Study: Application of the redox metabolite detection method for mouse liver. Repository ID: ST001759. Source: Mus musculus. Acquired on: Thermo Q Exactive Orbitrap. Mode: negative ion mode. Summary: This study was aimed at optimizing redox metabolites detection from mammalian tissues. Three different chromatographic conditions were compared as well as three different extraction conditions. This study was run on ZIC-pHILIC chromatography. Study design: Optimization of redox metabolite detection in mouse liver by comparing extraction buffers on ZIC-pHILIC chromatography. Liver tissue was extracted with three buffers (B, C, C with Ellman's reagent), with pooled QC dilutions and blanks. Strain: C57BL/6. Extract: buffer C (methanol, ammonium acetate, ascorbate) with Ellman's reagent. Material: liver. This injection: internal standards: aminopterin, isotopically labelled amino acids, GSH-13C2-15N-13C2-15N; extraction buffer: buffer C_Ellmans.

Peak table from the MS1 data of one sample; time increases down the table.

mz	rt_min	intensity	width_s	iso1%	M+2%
140.982	5.23	1.6e5	16	-	-
707.144	5.23	1.5e5	18	-	-
312.173	5.23	1.4e5	3	-	-
689.156	5.23	1.3e5	3	-	-
395.008	5.23	1.3e5	6	-	-
735.176	5.23	1.2e5	9	-	-
340.204	5.23	1.0e5	9	-	-
309.174	5.23	9.2e4	3	-	-
297.047	5.23	7.5e4	76	-	-
164.989	5.23	6.3e4	10	-	-
379.007	5.23	5.9e4	3	-	-
185.118	5.23	5.6e4	32	-	-
321.211	5.23	5.4e4	3	-	-
693.129	5.23	5.2e4	4	-	-
292.965	5.23	4.9e4	4	-	-
162.002	5.23	4.8e4	7	-	-
367.358	5.23	4.6e4	4	-	-
100.040	5.23	4.4e4	19	-	-
337.206	5.23	4.4e4	4	-	-
87.996	5.23	4.1e4	7	-	-
221.182	5.23	4.0e4	6	-	-
220.147	5.23	3.7e4	15	-	-
93.001	5.23	3.7e4	7	-	-
163.062	5.23	3.6e4	7	-	-
760.968	5.23	3.5e4	10	-	-
244.986	5.23	3.5e4	7	-	-
123.986	5.23	3.2e4	7	-	-
313.165	5.23	3.1e4	6	-	-
268.236	5.23	2.9e4	7	-	-
269.212	5.23	2.9e4	5	-	-
321.174	5.23	2.7e4	4	-	-
127.040	5.23	2.4e4	6	-	-
306.967	5.25	4.7e4	6	-	-
395.176	5.25	3.5e4	6	-	-
227.071	5.25	7.9e4	13	-	-
217.987	5.25	6.9e4	9	-	-
111.045	5.25	4.3e4	7	-	-
182.010	5.25	4.1e4	77	-	-
117.056	5.25	3.7e4	21	-	-
490.953	5.25	3.1e4	4	-	-
238.128	5.25	2.3e4	10	-	-
89.021	5.28	1.9e5	10	-	-
91.040	5.28	1.4e5	21	-	-
221.012	5.28	9.9e4	6	-	-
418.942	5.28	6.1e4	44	-	-
275.972	5.28	4.7e4	9	-	-
454.317	5.28	3.6e4	4	-	-
123.994	5.28	2.9e4	17	-	-
166.023	5.28	2.9e4	9	-	-
137.024	5.28	2.9e4	6	-	-
151.994	5.28	2.7e4	13	-	-
225.150	5.28	2.5e4	7	-	-
89.027	5.30	1.8e5	15	-	-
856.889	5.30	6.7e4	19	-	-
157.013	5.30	6.0e4	15	-	-
146.046	5.30	4.9e4	23	-	-
169.087	5.30	4.7e4	13	-	-
127.076	5.30	4.6e4	72	-	-
99.045	5.30	3.9e4	12	-	-
245.982	5.30	3.3e4	12	-	-
258.921	5.30	3.3e4	6	-	-
163.113	5.30	2.9e4	20	-	-
207.012	5.30	2.6e4	8	-	-
262.153	5.30	2.6e4	21	-	-
249.171	5.30	2.5e4	6	-	-
456.940	5.32	1.5e5	58	-	-
147.030	5.33	1.6e5	26	-	-
223.134	5.33	3.9e4	6	-	-
576.918	5.33	3.1e4	26	-	-
244.986	5.33	2.5e4	14	-	-
89.021	5.35	1.9e5	6	-	-
114.936	5.35	6.9e4	30	-	-
170.028	5.35	5.0e4	47	-	-
309.280	5.35	3.4e4	6	-	-
91.029	5.38	2.2e5	25	-	-
115.040	5.38	1.6e5	216	-	-
153.992	5.38	1.0e5	14	-	-
89.029	5.38	7.8e4	9	-	-
818.560	5.38	6.3e4	8	-	-
183.968	5.38	4.3e4	21	-	-
115.021	5.38	4.2e4	13	-	-
160.062	5.38	3.5e4	14	-	-
157.051	5.38	3.4e4	9	-	-
311.296	5.38	2.9e4	23	-	-
227.129	5.38	2.6e4	7	-	-
144.111	5.40	1.2e5	260	-	-
89.015	5.40	3.3e4	12	-	-
241.145	5.40	3.1e4	13	-	-
143.035	5.40	2.9e4	8	-	-
159.066	5.40	2.8e4	11	-	-
394.908	5.40	2.5e4	5	-	-
156.943	5.40	2.3e4	17	-	-
583.015	5.42	9.9e4	5	-	-
582.019	5.42	2.7e4	5	-	-
99.009	5.43	6.7e4	30	-	-
124.040	5.43	6.1e4	22	-	-
625.951	5.43	3.1e4	30	-	-
221.012	5.45	1.6e5	3	-	-
194.046	5.45	7.7e4	29	-	-
135.045	5.45	5.7e4	214	-	-
